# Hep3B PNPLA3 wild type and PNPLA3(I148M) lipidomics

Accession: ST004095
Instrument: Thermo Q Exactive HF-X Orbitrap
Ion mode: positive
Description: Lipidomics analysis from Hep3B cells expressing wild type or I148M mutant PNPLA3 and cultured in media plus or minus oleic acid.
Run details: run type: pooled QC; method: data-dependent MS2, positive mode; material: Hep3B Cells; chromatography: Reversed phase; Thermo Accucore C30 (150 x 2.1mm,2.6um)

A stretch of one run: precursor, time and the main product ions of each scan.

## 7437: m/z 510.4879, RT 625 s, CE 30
MZ         I
61.0281    12
62.0783    18
79.0965    12
97.9333    15
99.1238    13
109.0264   14
210.8266   65
210.8390   100
210.8469   23
232.9151   13
235.0377   17
236.2372   59
264.2683   69
302.7930   34
379.9583   13
417.2298   17
433.3543   14
453.8995   14
498.4267   15

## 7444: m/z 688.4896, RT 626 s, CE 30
MZ         I
50.0400    41
51.9141    40
89.0602    87
107.8810   56
113.1274   48
133.0863   81
152.0553   50
184.0731   63
283.7568   54
302.7804   100
302.7995   87
389.3500   53
402.0123   43
660.4395   48
684.5188   51

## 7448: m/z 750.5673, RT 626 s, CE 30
MZ         I
70.9328    5
110.1149   5
119.0708   4
184.0731   100
220.8100   5
238.8001   5
282.1637   4
302.7817   12
302.8017   10
412.2534   6
447.8001   5
500.1197   5

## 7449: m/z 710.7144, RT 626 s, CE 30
MZ         I
99.9212    31
100.1123   43
302.7827   100
302.8040   73
355.8652   32
381.3840   82
383.3992   58
430.4962   32
433.9413   36
503.9342   40
511.5591   32
555.3832   40
647.6465   41
702.5659   69

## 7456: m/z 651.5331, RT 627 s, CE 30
MZ         I
51.9149    30
66.0199    30
67.8861    40
81.0704    47
91.9581    30
95.0859    55
95.8991    30
126.0341   31
166.2172   35
183.0325   32
183.9209   33
302.7884   100
302.8080   40
356.2288   33
448.5026   32
572.9855   31

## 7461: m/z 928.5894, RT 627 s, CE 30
MZ         I
139.1032   53
186.8925   70
188.1448   48
302.7901   100
410.7542   58
458.9629   56
472.4269   48
511.4414   59
846.1267   64

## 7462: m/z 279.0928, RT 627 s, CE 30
MZ         I
51.0338    4
149.0230   12
219.0570   5
275.1471   5
279.0928   100

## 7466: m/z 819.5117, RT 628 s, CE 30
MZ         I
62.9581    20
149.8906   20
184.0732   83
186.0825   20
195.1472   20
302.7942   100
463.2166   41
683.1818   21
703.5190   43
710.7863   22
785.0073   24
819.5072   52

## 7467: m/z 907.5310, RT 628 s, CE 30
MZ         I
89.9328    24
107.9451   23
167.0612   22
202.0363   22
283.0179   100
302.7865   96
310.9044   26
387.4715   30
390.7563   25
477.2905   30
520.4122   26

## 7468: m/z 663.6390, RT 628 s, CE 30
MZ         I
100.1123   35
201.8236   14
267.1704   13
294.2421   16
302.7947   39
381.3828   100
525.1585   15

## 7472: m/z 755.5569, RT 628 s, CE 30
MZ         I
55.9763    19
60.0734    21
131.1237   19
167.0615   22
184.0728   100
302.7938   100
384.3014   20
570.5453   87
702.2353   22
708.8839   23
749.9504   25

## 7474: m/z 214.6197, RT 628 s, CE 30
MZ         I
84.0157    71
122.9076   100
134.8894   91
155.0702   93
180.1999   78
181.1705   85

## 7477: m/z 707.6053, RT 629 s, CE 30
MZ         I
75.9527    4
184.0731   45
185.0768   5
249.0433   4
563.4070   4
666.9169   5
667.0137   4
707.6042   100

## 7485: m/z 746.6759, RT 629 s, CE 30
MZ         I
60.0815    2
86.0967    5
89.0600    4
131.0855   3
184.0731   100
185.0766   24
186.0772   7
302.7810   3
302.8013   4
355.2984   5
367.2971   3
384.2984   3
384.3252   44
385.3287   2
401.3518   17
701.5961   3

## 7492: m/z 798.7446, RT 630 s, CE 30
MZ         I
83.0862    7
94.8653    8
104.0895   7
112.0901   7
112.0951   7
114.1279   100
120.9661   28
143.9119   6
150.8567   6
174.1634   7
184.0731   32
243.9386   7
244.7863   7
302.7836   23
302.8078   14
339.2883   34
340.2924   34
404.8836   8
459.2487   10
505.2596   10
525.8122   8
533.3500   8
545.3609   6
703.1873   8
775.1343   8

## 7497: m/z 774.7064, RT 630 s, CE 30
MZ         I
68.0445    14
74.0970    100
147.9990   12
184.0733   40
226.8975   13
302.7879   53
376.0808   12
384.3245   29
530.1205   13
681.9136   14
724.2318   13
748.6673   15

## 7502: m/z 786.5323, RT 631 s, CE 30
MZ         I
81.0703    42
95.0858    46
102.1282   33
120.9657   34
164.0082   38
302.7790   53
302.8000   100
585.5134   29
601.5175   43
645.4814   33
701.7454   32

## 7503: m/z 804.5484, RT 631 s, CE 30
MZ         I
76.0765    18
86.0969    31
118.0077   20
146.9814   100
174.0210   18
184.0732   86
302.7818   41
302.8018   45
336.4127   18
376.2648   17
491.7920   23
496.0395   22
599.7090   21
617.8841   19
701.7493   25
741.9366   20

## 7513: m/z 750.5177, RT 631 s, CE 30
MZ         I
86.0968    4
155.9709   2
169.1531   2
184.0732   100
218.2673   3
243.3006   2
252.0663   3
302.7795   6
302.8000   8
340.2913   3
340.9280   3
390.4316   3
401.8466   3
431.9182   3
614.5895   3
687.3630   3
701.5575   3

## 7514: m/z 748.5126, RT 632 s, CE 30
MZ         I
83.0857    30
95.0859    29
105.0697   31
123.0889   30
176.9293   25
184.0731   98
302.7840   100
302.8046   50
340.0422   28
385.3290   54
386.3318   38
416.2116   27
457.2818   28
478.0030   30
563.5002   70
701.4401   44

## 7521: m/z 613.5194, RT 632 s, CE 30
MZ         I
57.0705    68
71.0220    36
71.0861    69
79.0546    58
81.0704    74
85.0588    46
95.0859    59
133.1011   59
302.7787   90
302.7985   100
316.9997   44
327.2889   52

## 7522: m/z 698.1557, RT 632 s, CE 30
MZ         I
259.2958   29
264.2689   42
302.7918   100
558.3901   40
663.4103   36

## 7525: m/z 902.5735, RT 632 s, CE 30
MZ         I
74.0750    19
114.8370   18
151.8173   15
161.0439   18
172.1322   18
180.0095   18
302.7895   100
341.3038   22
367.1233   18
412.4098   19
467.7256   18
703.1464   36
709.0278   20
883.0032   19

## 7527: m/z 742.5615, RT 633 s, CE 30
MZ         I
144.1018   28
184.0729   100
302.7831   79
302.8043   42
453.1934   30
570.5436   37
701.6947   40

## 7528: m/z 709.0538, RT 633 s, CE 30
MZ         I
56.0754    15
62.0329    14
104.8547   13
184.0730   100
302.7955   51
382.0274   14
408.8751   16
490.1683   16
658.4328   17
701.6947   26

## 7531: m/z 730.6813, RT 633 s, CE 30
MZ         I
86.0969    5
184.0731   100
384.3256   5
386.3410   9

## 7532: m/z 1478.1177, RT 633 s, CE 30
MZ         I
125.0002   6
184.0731   100
302.7946   44
440.2142   5
549.7640   5
578.0988   5
697.7986   5
718.3906   10
718.4583   10
723.9568   6
1112.5615  5
1131.9935  7
1146.7008  6
1349.7419  5

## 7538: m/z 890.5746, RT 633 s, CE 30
MZ         I
63.0597    35
70.0637    28
87.9963    38
91.0545    29
126.0058   31
136.0837   30
167.1285   27
191.2098   29
214.9471   30
246.1268   35
302.7885   100
323.2848   34
327.2876   75
391.9816   35
492.2252   36
537.7756   31
632.1152   32
647.3307   43
687.1827   37
707.2376   31

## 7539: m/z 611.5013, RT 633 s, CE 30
MZ         I
67.0548    45
69.0704    51
81.0703    73
83.0859    78
91.0546    31
93.0702    36
95.0857    71
95.8726    36
97.1019    34
97.8524    30
109.1012   72
111.1169   37
119.0854   42
133.1013   67
190.1719   33
237.9324   29
291.8852   36
302.7861   100
302.8036   38
325.2732   63
494.2705   33
518.0582   31
536.2592   30
556.3777   40

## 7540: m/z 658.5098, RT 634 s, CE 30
MZ         I
53.9937    20
89.0601    100
118.9651   25
133.0856   67
166.9404   22
231.1304   20
271.8047   24
302.7783   26
302.7973   63
336.7705   21
341.2717   20
564.3086   23
